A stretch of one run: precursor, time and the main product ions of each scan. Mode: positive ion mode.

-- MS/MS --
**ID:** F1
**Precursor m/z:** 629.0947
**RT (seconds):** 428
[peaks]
peak 108.0787 4
peak 115.0714 4
peak 117.0880 7
peak 157.1001 4
peak 175.0660 5
peak 175.0919 5
peak 175.1331 5
peak 186.1190 6
peak 191.0182 4
peak 193.7704 5
peak 194.1060 4
peak 203.0937 6
peak 207.0160 5
peak 232.1180 6
peak 233.1703 6
peak 291.1538 8
peak 329.1816 6
peak 415.2547 5
peak 438.2874 5
peak 625.4938 20
peak 626.5065 8
peak 629.0920 100

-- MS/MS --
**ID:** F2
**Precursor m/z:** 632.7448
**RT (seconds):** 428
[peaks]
peak 99.0781 6
peak 115.0711 7
peak 117.0895 8
peak 174.0667 12
peak 193.7732 8
peak 209.0317 6
peak 261.1347 12
peak 283.2626 10
peak 318.1932 7
peak 319.1777 11
peak 365.1472 7
peak 389.2472 14
peak 505.3352 6
peak 539.2894 9
peak 621.4115 7
peak 628.7553 23
peak 629.0906 88
peak 629.4292 100
peak 629.7703 51
peak 630.0972 27
peak 630.4036 10
peak 632.7441 31

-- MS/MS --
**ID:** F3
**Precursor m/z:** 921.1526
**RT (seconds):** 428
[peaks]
peak 99.0757 46
peak 101.0909 55
peak 117.0880 100
peak 157.1193 36
peak 175.1309 83
peak 186.1211 69
peak 206.1393 30
peak 215.1443 78
peak 233.1747 44
peak 244.1653 90
peak 273.1856 78
peak 302.2080 72
peak 331.2313 66
peak 389.2609 43
peak 447.3019 49
peak 505.3365 53
peak 563.3785 43
peak 621.4188 71
peak 679.4657 53
peak 737.5005 53
peak 795.5419 45
peak 853.5805 35

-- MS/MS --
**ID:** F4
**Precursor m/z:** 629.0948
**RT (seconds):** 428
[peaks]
peak 87.0448 8
peak 99.0751 7
peak 108.0833 11
peak 115.0699 7
peak 117.0867 9
peak 155.0742 6
peak 174.0679 6
peak 193.7694 9
peak 194.1089 6
peak 203.0872 5
peak 215.1444 7
peak 232.1160 6
peak 234.1741 6
peak 286.8550 6
peak 290.1541 12
peak 409.2670 11
peak 423.1875 6
peak 481.2231 8
peak 598.3273 6
peak 625.5027 15
peak 626.5074 11
peak 629.0969 100

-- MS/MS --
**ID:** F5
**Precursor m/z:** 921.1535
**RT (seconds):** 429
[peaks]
peak 101.0918 45
peak 117.0880 69
peak 157.1202 30
peak 175.1304 49
peak 186.1221 69
peak 206.1389 39
peak 215.1434 92
peak 233.1724 53
peak 244.1638 94
peak 273.1867 100
peak 302.2076 64
peak 331.2253 42
peak 360.2480 34
peak 389.2572 54
peak 447.2983 50
peak 505.3435 39
peak 563.3781 55
peak 621.4169 47
peak 679.4627 59
peak 737.4986 52
peak 795.5417 50
peak 853.5906 35

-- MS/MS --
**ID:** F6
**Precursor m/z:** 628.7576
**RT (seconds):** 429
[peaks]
peak 87.0374 7
peak 99.0770 7
peak 108.0827 5
peak 115.0709 7
peak 117.0872 18
peak 137.1023 7
peak 193.7726 5
peak 194.0989 6
peak 203.0908 5
peak 213.1213 6
peak 213.7868 9
peak 233.1711 5
peak 261.1297 5
peak 267.1743 5
peak 348.2016 6
peak 351.2341 9
peak 357.7114 6
peak 389.2537 5
peak 443.7597 5
peak 625.5046 9
peak 626.5068 6
peak 628.7585 100

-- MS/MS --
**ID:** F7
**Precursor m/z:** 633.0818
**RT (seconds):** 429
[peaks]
peak 183.0765 13
peak 205.0005 11
peak 209.0304 13
peak 232.1142 14
peak 233.1761 11
peak 247.0461 14
peak 261.1344 19
peak 290.1633 21
peak 307.0812 10
peak 309.1220 16
peak 333.1062 11
peak 352.3202 15
peak 389.2482 23
peak 563.3839 12
peak 621.4189 16
peak 622.4152 22
peak 629.0898 12
peak 629.4313 100
peak 629.6937 12
peak 629.7615 54
peak 630.0858 26
peak 633.0802 60

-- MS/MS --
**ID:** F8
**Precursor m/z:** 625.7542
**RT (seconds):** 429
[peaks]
peak 243.9448 1
peak 245.9332 3
peak 247.9331 1
peak 269.9353 2
peak 287.9459 2
peak 289.9447 2
peak 290.1556 1
peak 329.1816 1
peak 331.9513 2
peak 349.9655 1
peak 393.9691 2
peak 413.9739 2
peak 455.9884 1
peak 475.9951 3
peak 477.9885 5
peak 540.0064 8
peak 541.0096 2
peak 558.0187 3
peak 622.0277 100
peak 623.0325 77
peak 623.5207 2
peak 624.0363 12

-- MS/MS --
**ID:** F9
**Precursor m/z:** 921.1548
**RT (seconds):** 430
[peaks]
peak 99.0767 44
peak 101.0909 49
peak 117.0875 72
peak 157.1193 50
peak 175.1299 62
peak 186.1225 81
peak 215.1432 88
peak 233.1739 50
peak 244.1642 100
peak 273.1877 100
peak 302.2080 71
peak 331.2311 55
peak 360.2491 31
peak 389.2708 33
peak 447.2993 27
peak 505.3371 40
peak 563.3786 29
peak 621.4172 67
peak 679.4608 54
peak 737.5037 44
peak 795.5433 25
peak 853.5845 28

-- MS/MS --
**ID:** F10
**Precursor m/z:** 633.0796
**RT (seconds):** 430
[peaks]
peak 117.0875 30
peak 157.1030 16
peak 186.1235 18
peak 203.0931 14
peak 232.1132 31
peak 249.0587 21
peak 290.1547 15
peak 291.1532 32
peak 365.1481 15
peak 447.2864 17
peak 505.3365 18
peak 506.3438 16
peak 539.2705 26
peak 563.3802 18
peak 564.3731 15
peak 621.4198 22
peak 629.0868 29
peak 629.4231 100
peak 629.7535 53
peak 630.1027 27
peak 630.4461 17
peak 633.0795 88

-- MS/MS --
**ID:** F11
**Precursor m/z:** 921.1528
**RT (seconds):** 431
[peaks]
peak 99.0765 36
peak 101.0907 42
peak 117.0872 81
peak 157.1210 51
peak 175.1316 78
peak 186.1223 98
peak 215.1447 92
peak 233.1742 64
peak 244.1655 100
peak 273.1866 87
peak 302.2082 90
peak 331.2306 59
peak 360.2480 43
peak 389.2561 37
peak 447.2952 54
peak 505.3374 56
peak 563.3763 67
peak 621.4195 58
peak 679.4587 81
peak 737.5020 65
peak 795.5455 49
peak 853.5893 42

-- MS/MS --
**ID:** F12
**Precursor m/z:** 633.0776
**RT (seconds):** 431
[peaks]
peak 117.0866 25
peak 175.0676 11
peak 186.1242 32
peak 191.0195 11
peak 232.8010 15
peak 233.1738 24
peak 261.1369 16
peak 290.1538 11
peak 291.1506 17
peak 310.1062 12
peak 352.3193 17
peak 365.1417 28
peak 505.3361 14
peak 506.3311 13
peak 563.3777 18
peak 621.4264 26
peak 629.0997 45
peak 629.4306 78
peak 629.7645 100
peak 630.0936 27
peak 631.4323 14
peak 633.0713 61

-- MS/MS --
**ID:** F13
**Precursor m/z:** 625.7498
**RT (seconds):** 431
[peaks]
peak 117.0871 2
peak 193.7698 2
peak 245.9347 2
peak 247.9317 2
peak 267.9396 1
peak 269.9391 2
peak 274.9349 1
peak 331.9563 2
peak 351.9573 1
peak 393.9740 2
peak 413.9737 1
peak 415.9724 2
peak 455.9838 2
peak 475.9921 3
peak 477.9915 4
peak 540.0040 7
peak 541.0054 3
peak 558.0200 5
peak 622.0283 100
peak 623.0316 73
peak 623.3972 2
peak 624.0366 14

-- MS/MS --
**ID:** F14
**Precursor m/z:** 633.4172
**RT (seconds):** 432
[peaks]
peak 115.0702 20
peak 157.1038 17
peak 157.1207 26
peak 174.0654 17
peak 175.1328 22
peak 177.1230 17
peak 232.1139 41
peak 262.1417 32
peak 352.3200 20
peak 389.2484 24
peak 447.2920 25
peak 481.2297 16
peak 505.3381 24
peak 563.3754 28
peak 597.3128 24
peak 621.4180 43
peak 622.4295 21
peak 629.4360 20
peak 629.7646 62
peak 630.0919 37
peak 630.4417 18
peak 633.4128 100

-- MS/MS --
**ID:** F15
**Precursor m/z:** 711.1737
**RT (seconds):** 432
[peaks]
peak 108.0853 26
peak 115.0732 22
peak 117.0869 35
peak 137.1035 37
peak 157.1212 16
peak 175.1084 17
peak 175.1311 48
peak 215.1496 25
peak 224.1692 22
peak 273.1905 22
peak 291.2128 29
peak 365.1353 94
peak 366.1415 39
peak 367.1409 25
peak 505.3380 25
peak 680.4588 16
peak 707.4940 16
peak 707.5804 73
peak 708.4816 30
peak 708.5823 93
peak 709.4588 100
peak 709.5917 16

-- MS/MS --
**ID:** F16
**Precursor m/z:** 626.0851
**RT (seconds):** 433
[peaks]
peak 175.1311 3
peak 186.1256 2
peak 193.7733 2
peak 232.8019 1
peak 245.9373 1
peak 247.9301 1
peak 261.1347 2
peak 269.9429 2
peak 287.9478 1
peak 329.9562 1
peak 409.2648 2
peak 456.9893 2
peak 477.9975 1
peak 478.9919 2
peak 540.0010 3
peak 541.0047 3
peak 559.0250 2
peak 622.0292 21
peak 623.0316 100
peak 623.1276 1
peak 623.5273 3
peak 624.0327 20

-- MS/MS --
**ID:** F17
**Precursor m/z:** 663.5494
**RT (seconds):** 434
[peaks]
peak 137.1204 5
peak 192.0722 6
peak 231.1657 5
peak 258.8281 7
peak 264.2118 5
peak 266.8315 6
peak 323.0785 6
peak 357.2525 8
peak 383.0062 6
peak 383.1427 9
peak 389.2221 6
peak 425.0571 7
peak 428.2895 5
peak 447.2922 7
peak 495.2713 13
peak 496.2710 6
peak 551.3208 7
peak 599.5956 6
peak 607.3898 28
peak 608.4034 11
peak 661.9612 6
peak 663.5497 100

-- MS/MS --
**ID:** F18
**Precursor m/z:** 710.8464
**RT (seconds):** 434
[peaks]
peak 99.0786 9
peak 101.0919 10
peak 115.0722 8
peak 117.0892 24
peak 166.1252 9
peak 175.1329 15
peak 186.1265 7
peak 195.1474 8
peak 206.1453 7
peak 215.1462 6
peak 224.1699 7
peak 233.1746 14
peak 244.1669 8
peak 279.1931 6
peak 365.1370 100
peak 366.1402 31
peak 505.3610 7
peak 563.3773 9
peak 707.4346 9
peak 707.4722 8
peak 707.5789 21
peak 708.5796 12

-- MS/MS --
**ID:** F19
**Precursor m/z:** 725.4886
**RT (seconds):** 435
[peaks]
peak 117.0848 14
peak 155.0740 14
peak 157.1009 12
peak 175.1320 26
peak 231.1175 10
peak 233.1753 11
peak 251.8876 10
peak 262.1306 12
peak 262.1878 11
peak 349.2043 11
peak 367.2614 10
peak 380.2462 11
peak 495.2706 14
peak 542.3633 12
peak 551.3252 18
peak 607.3926 22
peak 663.4523 49
peak 664.4521 24
peak 685.4296 22
peak 723.4619 27
peak 723.5695 11
peak 725.4971 100

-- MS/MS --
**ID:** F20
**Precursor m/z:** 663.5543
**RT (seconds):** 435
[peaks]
peak 108.0818 11
peak 191.0144 6
peak 225.1205 6
peak 233.1449 7
peak 283.2697 6
peak 291.1537 7
peak 294.2258 6
peak 310.2851 6
peak 311.2734 5
peak 337.0959 7
peak 358.2232 8
peak 367.2745 7
peak 384.7377 6
peak 468.1502 5
peak 475.3125 6
peak 495.2686 21
peak 551.3173 8
peak 552.3362 10
peak 559.3273 7
peak 607.3883 6
peak 661.4861 12
peak 663.5568 100

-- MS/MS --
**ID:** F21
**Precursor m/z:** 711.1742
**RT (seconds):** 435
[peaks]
peak 108.0826 14
peak 115.0705 16
peak 117.0864 28
peak 137.1020 38
peak 166.1253 39
peak 175.1292 13
peak 186.1235 16
peak 233.1713 15
peak 323.2446 11
peak 365.1356 100
peak 366.1408 82
peak 367.1437 17
peak 427.3029 11
peak 447.2925 16
peak 603.4173 12
peak 707.4815 15
peak 707.5864 21
peak 708.4681 15
peak 708.5845 15
peak 709.4602 55
peak 709.5582 19
peak 709.6057 13

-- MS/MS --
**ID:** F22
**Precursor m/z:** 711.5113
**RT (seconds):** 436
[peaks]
peak 99.0757 32
peak 103.0737 13
peak 108.0830 30
peak 117.0868 57
peak 137.1043 20
peak 166.1268 14
peak 175.1289 44
peak 215.1476 34
peak 233.1744 28
peak 273.1919 16
peak 291.2138 18
peak 302.2086 18
peak 320.2350 14
peak 365.1339 51
peak 366.1432 51
peak 367.1449 22
peak 367.2705 14
peak 389.2595 16
peak 707.5984 19
peak 708.5856 17
peak 709.4605 100
peak 709.5651 32

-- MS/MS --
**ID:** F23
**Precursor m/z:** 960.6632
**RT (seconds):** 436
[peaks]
peak 117.0834 6
peak 154.0754 5
peak 185.1142 9
peak 206.1268 7
peak 225.0441 7
peak 290.1587 6
peak 316.7222 6
peak 343.0814 5
peak 412.2618 5
peak 502.3220 5
peak 503.3148 6
peak 525.3693 5
peak 563.3809 10
peak 795.5696 7
peak 931.4478 6
peak 956.8462 6
peak 957.2190 9
peak 957.6799 10
peak 958.0273 10
peak 958.1943 19
peak 958.6802 17
peak 960.6625 100

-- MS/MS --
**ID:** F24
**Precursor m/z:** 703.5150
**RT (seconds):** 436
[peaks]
peak 87.0386 12
peak 99.0747 13
peak 101.0966 7
peak 108.0802 10
peak 115.0724 7
peak 117.0888 54
peak 137.1006 10
peak 157.1176 7
peak 166.1296 10
peak 175.0900 7
peak 175.1295 29
peak 195.1539 8
peak 233.1748 12
peak 234.1748 10
peak 253.1823 7
peak 283.2659 7
peak 291.2182 13
peak 309.2306 6
peak 309.2841 12
peak 337.1017 6
peak 365.1381 100
peak 366.1396 30

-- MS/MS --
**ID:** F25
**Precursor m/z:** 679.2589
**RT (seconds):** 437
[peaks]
peak 89.0534 1
peak 199.1216 1
peak 204.1479 1
peak 210.0807 1
peak 233.1730 1
peak 291.1176 1
peak 337.1065 67
peak 338.1080 13
peak 365.1368 100
peak 365.8675 1
peak 366.1384 34
peak 367.1419 7
peak 493.3173 1
peak 573.7390 2
peak 593.1539 1
peak 601.5029 1
peak 613.9999 1
peak 639.0016 1
peak 653.3776 1
peak 671.9244 1
peak 676.1405 1
peak 677.4514 4

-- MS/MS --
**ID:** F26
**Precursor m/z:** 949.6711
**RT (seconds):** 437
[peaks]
peak 101.0912 24
peak 117.0864 21
peak 157.1208 32
peak 175.1303 20
peak 185.1104 20
peak 186.1241 25
peak 215.1419 41
peak 233.1710 22
peak 244.1650 30
peak 273.1830 30
peak 291.2100 20
peak 302.2079 16
peak 313.1963 16
peak 389.2686 24
peak 447.2941 25
peak 563.3920 21
peak 621.4207 25
peak 677.4490 23
peak 737.4952 16
peak 945.6312 57
peak 946.1384 100
peak 946.6396 55

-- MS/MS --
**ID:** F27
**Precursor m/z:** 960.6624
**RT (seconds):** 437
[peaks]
peak 115.0718 3
peak 177.1348 2
peak 186.1272 4
peak 215.1713 2
peak 229.1391 5
peak 233.1231 2
peak 249.0374 3
peak 381.9263 3
peak 505.3316 3
peak 561.3561 2
peak 619.3900 3
peak 677.4306 3
peak 679.4550 3
peak 737.4999 4
peak 795.5516 4
peak 796.5486 3
peak 957.1654 5
peak 957.6894 4
peak 958.1854 9
peak 958.5549 5
peak 958.6882 16
peak 960.6642 100

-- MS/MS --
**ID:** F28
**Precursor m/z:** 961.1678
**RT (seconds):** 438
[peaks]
peak 99.0767 4
peak 173.1159 3
peak 215.1696 3
peak 289.1549 3
peak 295.0545 3
peak 389.2663 3
peak 447.1978 3
peak 505.3361 4
peak 622.4173 3
peak 677.2611 3
peak 679.4585 3
peak 851.5685 6
peak 853.5900 3
peak 911.6248 4
peak 957.6858 4
peak 957.9794 3
peak 958.1864 4
peak 958.6937 12
peak 959.1749 6
peak 959.5775 3
peak 959.6534 46
peak 961.1663 100

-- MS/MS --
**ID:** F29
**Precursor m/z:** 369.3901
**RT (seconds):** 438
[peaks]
peak 101.0908 1
peak 127.1052 1
peak 170.0456 2
peak 194.9987 1
peak 223.1207 1
peak 227.0641 1
peak 239.1529 1
peak 240.9132 1
peak 244.1950 1
peak 263.0082 1
peak 281.9916 1
peak 282.9898 1
peak 304.9876 1
peak 322.1852 1
peak 324.3263 58
peak 325.3300 5
peak 325.3632 1
peak 326.3298 3
peak 331.0095 1
peak 353.2635 1
peak 367.1514 3
peak 369.3847 100

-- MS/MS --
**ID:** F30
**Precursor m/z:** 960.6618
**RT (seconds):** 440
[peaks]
peak 196.9737 1
peak 251.0417 1
peak 266.1575 1
peak 349.2586 1
peak 447.2960 3
peak 486.2258 1
peak 503.3189 1
peak 505.3344 1
peak 677.4274 2
peak 679.5482 2
peak 680.4583 1
peak 737.5130 2
peak 738.5038 1
peak 795.5460 2
peak 911.6346 2
peak 954.0647 2
peak 956.7188 2
peak 957.6668 2
peak 958.0818 1
peak 958.1927 9
peak 958.6864 11
peak 960.6616 100

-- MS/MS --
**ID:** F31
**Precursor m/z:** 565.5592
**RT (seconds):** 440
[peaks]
peak 87.0417 6
peak 133.0834 6
peak 135.1152 6
peak 145.0503 6
peak 281.2975 15
peak 282.2789 86
peak 283.2835 33
peak 299.3057 18
peak 300.3081 7
peak 309.3264 28
peak 310.3117 100
peak 311.3190 29
peak 312.3150 7
peak 327.3351 15
peak 337.1004 15
peak 363.1534 5
peak 394.2599 6
peak 430.0871 7
peak 489.2711 9
peak 546.5163 6
peak 547.5173 8
peak 563.3968 9

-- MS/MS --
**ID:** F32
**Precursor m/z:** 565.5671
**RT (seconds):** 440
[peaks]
peak 201.0380 3
peak 213.7897 4
peak 223.0666 3
peak 264.2772 8
peak 281.2916 13
peak 282.2781 68
peak 283.2827 15
peak 284.2924 4
peak 299.3079 6
peak 300.3206 4
peak 309.3253 12
peak 310.3087 59
peak 311.1309 3
peak 311.3128 21
peak 325.1821 3
peak 327.3334 14
peak 328.3399 7
peak 394.3734 4
peak 475.4113 3
peak 548.5201 5
peak 563.3759 4
peak 565.5712 100

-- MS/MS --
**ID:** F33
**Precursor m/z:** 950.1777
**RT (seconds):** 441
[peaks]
peak 99.0772 32
peak 101.0921 30
peak 117.0870 100
peak 157.1185 30
peak 175.1315 47
peak 244.1668 45
peak 273.1878 40
peak 273.2043 40
peak 302.2105 62
peak 331.2309 36
peak 389.2719 51
peak 447.3035 38
peak 505.3339 41
peak 621.4164 52
peak 679.4646 60
peak 737.5075 56
peak 795.5350 65
peak 853.5836 53
peak 911.6232 50
peak 945.6344 30
peak 946.1305 56
peak 946.6484 37

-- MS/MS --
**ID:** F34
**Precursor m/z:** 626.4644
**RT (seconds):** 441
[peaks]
peak 87.0378 5
peak 108.0802 9
peak 115.0726 5
peak 117.0874 14
peak 137.1051 3
peak 166.1234 4
peak 175.1328 10
peak 204.1508 3
peak 233.1739 6
peak 247.9315 3
peak 248.9203 4
peak 290.9196 3
peak 291.2171 3
peak 456.9916 4
peak 476.9958 3
peak 477.9979 4
peak 478.9907 3
peak 541.0115 7
peak 559.0104 5
peak 622.0248 5
peak 623.0325 100
peak 624.0345 19

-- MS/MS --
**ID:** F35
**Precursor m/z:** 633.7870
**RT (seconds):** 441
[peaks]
peak 87.0391 30
peak 99.0756 37
peak 108.0823 100
peak 117.0872 87
peak 137.1029 28
peak 157.1212 28
peak 166.1264 26
peak 175.1316 50
peak 186.1202 34
peak 195.1478 52
peak 195.8034 40
peak 196.1383 23
peak 215.1455 38
peak 233.1747 46
peak 234.8329 23
peak 235.1639 19
peak 244.1645 27
peak 253.8475 18
peak 273.1892 35
peak 291.2163 25
peak 389.2521 48
peak 505.3387 36

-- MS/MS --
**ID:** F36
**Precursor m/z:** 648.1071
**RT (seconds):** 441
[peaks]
peak 108.0806 5
peak 117.0878 3
peak 155.0767 3
peak 175.0737 3
peak 175.1337 4
peak 193.7682 3
peak 233.1775 5
peak 247.8296 3
peak 273.1630 2
peak 291.1546 2
peak 292.1780 2
peak 325.2341 3
peak 337.0418 2
peak 337.1048 100
peak 338.1081 8
peak 371.2445 3
peak 389.2480 3
peak 447.2891 2
peak 505.3445 4
peak 621.4196 3
peak 645.1149 2
peak 648.1070 53

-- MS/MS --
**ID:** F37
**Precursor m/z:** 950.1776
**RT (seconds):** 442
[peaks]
peak 117.0874 58
peak 175.1298 81
peak 186.1238 53
peak 215.1431 52
peak 215.1576 42
peak 233.1731 54
peak 244.1661 71
peak 273.1866 88
peak 293.2022 41
peak 302.2074 54
peak 331.2280 34
peak 447.3000 48
peak 505.3361 52
peak 563.3813 59
peak 621.4149 100
peak 679.4656 77
peak 737.4995 77
peak 795.5466 68
peak 853.5865 39
peak 911.6275 39
peak 946.1441 58
peak 946.6420 69

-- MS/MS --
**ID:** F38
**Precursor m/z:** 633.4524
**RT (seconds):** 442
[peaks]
peak 81.0227 31
peak 99.0774 47
peak 101.0910 36
peak 108.0819 100
peak 115.0725 50
peak 117.0872 68
peak 137.1039 98
peak 157.1217 53
peak 166.1271 56
peak 175.1320 93
peak 186.1236 51
peak 195.1461 53
peak 195.8051 73
peak 196.1391 30
peak 206.1397 43
peak 215.1472 83
peak 233.1743 39
peak 234.8324 33
peak 244.1642 45
peak 253.8402 30
peak 447.2894 41
peak 505.3473 33

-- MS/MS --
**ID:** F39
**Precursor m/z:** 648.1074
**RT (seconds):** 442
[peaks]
peak 99.0742 4
peak 101.0941 3
peak 115.0656 2
peak 117.0861 4
peak 148.0713 2
peak 166.1258 4
peak 175.1326 6
peak 193.7713 4
peak 194.7698 2
peak 213.1148 3
peak 233.1713 4
peak 247.8287 3
peak 291.2313 4
peak 329.1942 2
peak 337.1053 100
peak 338.1066 14
peak 342.2202 2
peak 364.2553 2
peak 386.2253 3
peak 447.2898 4
peak 621.4164 3
peak 648.1054 95

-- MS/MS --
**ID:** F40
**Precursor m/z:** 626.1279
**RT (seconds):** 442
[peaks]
peak 87.0389 3
peak 99.0754 2
peak 108.0814 10
peak 115.0709 5
peak 117.0862 13
peak 137.1048 7
peak 157.1188 4
peak 166.1255 6
peak 175.1318 14
peak 233.1744 4
peak 243.9379 2
peak 245.9383 3
peak 287.9485 2
peak 290.9273 3
peak 349.2617 2
peak 367.2704 2
peak 483.3540 2
peak 540.0024 4
peak 541.0097 5
peak 622.0310 11
peak 623.0331 100
peak 624.0335 15

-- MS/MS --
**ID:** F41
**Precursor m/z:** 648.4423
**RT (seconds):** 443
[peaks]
peak 99.0753 4
peak 101.0901 3
peak 108.0814 3
peak 117.0886 8
peak 137.0998 3
peak 157.1162 2
peak 166.1242 3
peak 175.1301 5
peak 233.1732 4
peak 244.1624 2
peak 247.8285 5
peak 267.1753 2
peak 305.8711 2
peak 328.1817 2
peak 337.1042 100
peak 338.1096 12
peak 357.2019 2
peak 380.2461 2
peak 407.2923 2
peak 447.3045 2
peak 505.3288 2
peak 648.4423 98

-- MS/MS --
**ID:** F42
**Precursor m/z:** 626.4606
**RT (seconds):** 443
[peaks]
peak 99.0773 6
peak 108.0817 13
peak 115.0710 9
peak 117.0879 24
peak 118.0880 4
peak 137.1049 11
peak 166.1258 8
peak 175.1317 16
peak 176.1361 4
peak 204.1520 3
peak 224.1693 3
peak 233.1777 11
peak 247.9312 4
peak 287.9480 3
peak 291.2193 5
peak 349.2618 5
peak 425.3133 6
peak 483.3571 4
peak 541.0089 8
peak 622.0128 4
peak 623.0310 100
peak 624.0363 25

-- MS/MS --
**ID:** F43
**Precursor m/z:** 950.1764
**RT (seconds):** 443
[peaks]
peak 99.0760 51
peak 101.0925 59
peak 117.0879 50
peak 157.1205 42
peak 175.1296 46
peak 186.1227 43
peak 233.1741 47
peak 244.1633 78
peak 273.1870 65
peak 302.2034 65
peak 331.2284 58
peak 389.2523 73
peak 447.2977 60
peak 505.3407 100
peak 563.3800 95
peak 621.4199 71
peak 679.4581 92
peak 737.5014 99
peak 738.5126 50
peak 795.5458 68
peak 853.5909 65
peak 854.5828 44

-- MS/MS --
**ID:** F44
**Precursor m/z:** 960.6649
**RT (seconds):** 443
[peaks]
peak 81.0252 1
peak 117.0863 1
peak 207.0231 1
peak 371.2393 2
peak 387.2342 1
peak 389.2480 3
peak 418.3036 1
peak 447.2987 1
peak 448.3055 1
peak 563.3744 1
peak 621.4186 2
peak 622.4242 1
peak 737.5014 1
peak 795.5553 2
peak 796.5415 1
peak 854.5865 1
peak 911.6304 1
peak 912.6594 1
peak 958.1938 5
peak 958.3237 1
peak 958.6797 6
peak 960.6630 100

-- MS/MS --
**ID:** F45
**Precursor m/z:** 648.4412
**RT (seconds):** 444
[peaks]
peak 87.0376 2
peak 99.0758 2
peak 108.0816 2
peak 115.0716 4
peak 117.0884 5
peak 146.1096 2
peak 166.1266 2
peak 175.1275 3
peak 186.1235 3
peak 203.0917 2
peak 209.0283 2
peak 233.1797 4
peak 247.8271 2
peak 261.1266 2
peak 273.2154 2
peak 337.1046 90
peak 338.1072 12
peak 387.2260 2
peak 438.2752 2
peak 447.2965 3
peak 505.3311 2
peak 648.4409 100

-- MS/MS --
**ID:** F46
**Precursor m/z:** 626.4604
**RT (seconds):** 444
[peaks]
peak 87.0390 10
peak 99.0755 4
peak 101.0906 8
peak 108.0807 8
peak 115.0721 9
peak 117.0868 30
peak 118.0903 5
peak 137.1036 13
peak 157.1203 8
peak 166.1259 14
peak 175.1318 22
peak 195.1497 4
peak 233.1726 17
peak 245.9342 5
peak 246.9190 7
peak 291.2174 6
peak 349.2625 5
peak 477.9900 6
peak 541.0071 4
peak 622.0267 7
peak 623.0317 100
peak 624.0327 27

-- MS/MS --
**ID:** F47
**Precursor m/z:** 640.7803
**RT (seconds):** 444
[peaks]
peak 117.0884 46
peak 157.1230 46
peak 215.1405 28
peak 244.1660 28
peak 247.8284 100
peak 267.1731 53
peak 273.1903 39
peak 287.1967 32
peak 302.2098 37
peak 337.1045 40
peak 380.2468 28
peak 389.2429 33
peak 409.2712 46
peak 429.7810 28
peak 438.2921 55
peak 447.2913 29
peak 467.3134 58
peak 467.8182 29
peak 496.3281 74
peak 505.3351 36
peak 621.4141 43
peak 638.4414 28

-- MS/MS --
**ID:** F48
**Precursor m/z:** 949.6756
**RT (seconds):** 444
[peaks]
peak 99.0757 35
peak 101.0906 45
peak 117.0864 48
peak 157.1209 51
peak 175.1311 71
peak 186.1186 38
peak 215.1431 52
peak 233.1746 53
peak 244.1661 58
peak 273.1877 58
peak 291.2163 34
peak 302.2061 69
peak 360.2510 38
peak 389.2549 45
peak 447.2912 69
peak 563.3774 67
peak 621.4195 74
peak 679.4636 63
peak 737.5021 100
peak 795.5440 80
peak 853.5855 41
peak 911.6379 41

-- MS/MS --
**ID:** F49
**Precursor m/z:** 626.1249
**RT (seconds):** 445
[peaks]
peak 87.0388 5
peak 99.0764 3
peak 108.0808 18
peak 115.0691 5
peak 117.0876 30
peak 137.1038 15
peak 157.1203 4
peak 159.1360 4
peak 166.1238 7
peak 175.1292 18
peak 233.1741 11
peak 234.1776 4
peak 245.9382 4
peak 247.9318 3
peak 285.9540 4
peak 291.2193 4
peak 425.3092 3
peak 541.0114 8
peak 559.0120 4
peak 622.0253 10
peak 623.0313 100
peak 624.0350 22

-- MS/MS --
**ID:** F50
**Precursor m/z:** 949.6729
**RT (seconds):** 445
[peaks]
peak 101.0932 34
peak 117.0854 62
peak 175.1318 58
peak 186.1247 35
peak 215.1441 54
peak 215.1637 33
peak 244.1635 66
peak 264.1780 32
peak 273.1870 100
peak 302.2064 63
peak 302.7094 30
peak 331.2272 40
peak 389.2582 40
peak 447.2924 45
peak 505.3377 69
peak 563.3752 57
peak 621.4161 47
peak 679.4644 61
peak 737.4967 52
peak 795.5408 65
peak 853.5792 42
peak 854.5826 29

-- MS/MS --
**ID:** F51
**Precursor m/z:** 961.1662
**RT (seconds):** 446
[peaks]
peak 197.1163 1
peak 233.1775 1
peak 259.9633 1
peak 337.1108 1
peak 389.2543 1
peak 447.2844 1
peak 679.4570 2
peak 680.4363 1
peak 737.5210 1
peak 795.5366 1
peak 855.5832 1
peak 911.6010 1
peak 912.6306 1
peak 957.6414 1
peak 958.1863 5
peak 958.6910 3
peak 959.1974 3
peak 959.3013 1
peak 959.6082 1
peak 961.1664 100

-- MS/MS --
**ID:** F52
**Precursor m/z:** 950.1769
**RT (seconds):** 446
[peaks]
peak 99.0774 36
peak 117.0869 57
peak 175.1302 64
peak 186.1208 52
peak 215.1453 53
peak 244.1657 100
peak 273.1897 51
peak 302.2049 80
peak 331.2255 31
peak 360.2479 45
peak 389.2609 48
peak 418.2971 32
peak 447.2958 42
peak 505.3355 69
peak 563.3807 72
peak 621.4244 76
peak 679.4642 90
peak 680.4624 41
peak 737.5013 70
peak 795.5396 52
peak 796.5483 39
peak 853.5862 38

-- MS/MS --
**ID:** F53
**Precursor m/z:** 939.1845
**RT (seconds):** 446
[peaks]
peak 87.0390 35
peak 99.0766 41
peak 101.0928 26
peak 108.0818 52
peak 115.0714 35
peak 117.0881 75
peak 133.0847 11
peak 137.1026 21
peak 157.1198 32
peak 159.1369 28
peak 175.1322 100
peak 195.1449 17
peak 204.1532 26
peak 233.1732 76
peak 262.1935 19
peak 291.2208 17
peak 300.2167 14
peak 320.2380 18
peak 349.2624 31
peak 358.2622 11
peak 407.3031 11
peak 483.3463 11

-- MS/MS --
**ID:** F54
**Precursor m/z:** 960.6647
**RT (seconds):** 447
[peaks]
peak 254.1669 1
peak 272.0108 1
peak 313.2001 1
peak 365.1418 1
peak 389.2554 1
peak 447.2937 2
peak 489.8245 1
peak 505.3359 1
peak 561.3584 1
peak 563.3738 1
peak 657.8270 1
peak 679.4612 1
peak 737.4940 2
peak 793.5483 1
peak 892.2318 1
peak 893.6122 1
peak 911.6304 1
peak 916.1513 1
peak 952.7825 1
peak 958.1821 3
peak 958.6891 5
peak 960.6636 100

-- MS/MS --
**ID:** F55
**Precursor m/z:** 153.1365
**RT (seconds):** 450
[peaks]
peak 97.0713 2
peak 123.0756 2
peak 124.0856 2
peak 125.0647 2
peak 135.0879 3
peak 147.0265 1
peak 153.1364 100

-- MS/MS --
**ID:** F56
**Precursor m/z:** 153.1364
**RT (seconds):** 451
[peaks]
peak 84.0730 2
peak 93.0657 2
peak 94.0541 2
peak 109.0693 2
peak 110.0986 3
peak 116.9234 2
peak 118.9363 3
peak 125.1079 3
peak 126.1068 3
peak 131.9467 2
peak 136.0836 2
peak 141.9766 3
peak 149.9803 2
peak 153.1353 100

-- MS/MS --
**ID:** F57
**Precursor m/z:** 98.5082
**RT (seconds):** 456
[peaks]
peak 77.9960 18
peak 82.9932 10
peak 86.9995 50
peak 89.9610 8
peak 90.9433 19
peak 93.9526 5
peak 95.0080 9
peak 96.0045 100
peak 97.0046 21

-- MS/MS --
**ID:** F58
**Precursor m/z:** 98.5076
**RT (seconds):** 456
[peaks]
peak 84.8977 7
peak 86.0012 10
peak 87.0000 100
peak 88.0014 12
peak 88.9473 9
peak 88.9949 10
peak 90.9429 11
peak 96.0040 100
peak 97.0036 53

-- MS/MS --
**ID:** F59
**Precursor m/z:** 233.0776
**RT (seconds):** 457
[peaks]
peak 105.0293 12
peak 113.9617 11
peak 116.9503 5
peak 134.9713 5
peak 157.0401 4
peak 162.9636 5
peak 163.0841 5
peak 172.0515 6
peak 186.9512 5
peak 187.9667 5
peak 190.0969 4
peak 199.1413 5
peak 202.7931 5
peak 202.9643 6
peak 207.0536 5
peak 209.0618 13
peak 215.0185 5
peak 218.0735 6
peak 224.9354 7
peak 226.9509 6
peak 227.9541 4
peak 233.0770 100

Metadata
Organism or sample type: Homo sapiens
MS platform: maXis
Clinical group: healthy
Material: skin
Data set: DrugMetabolism
Repository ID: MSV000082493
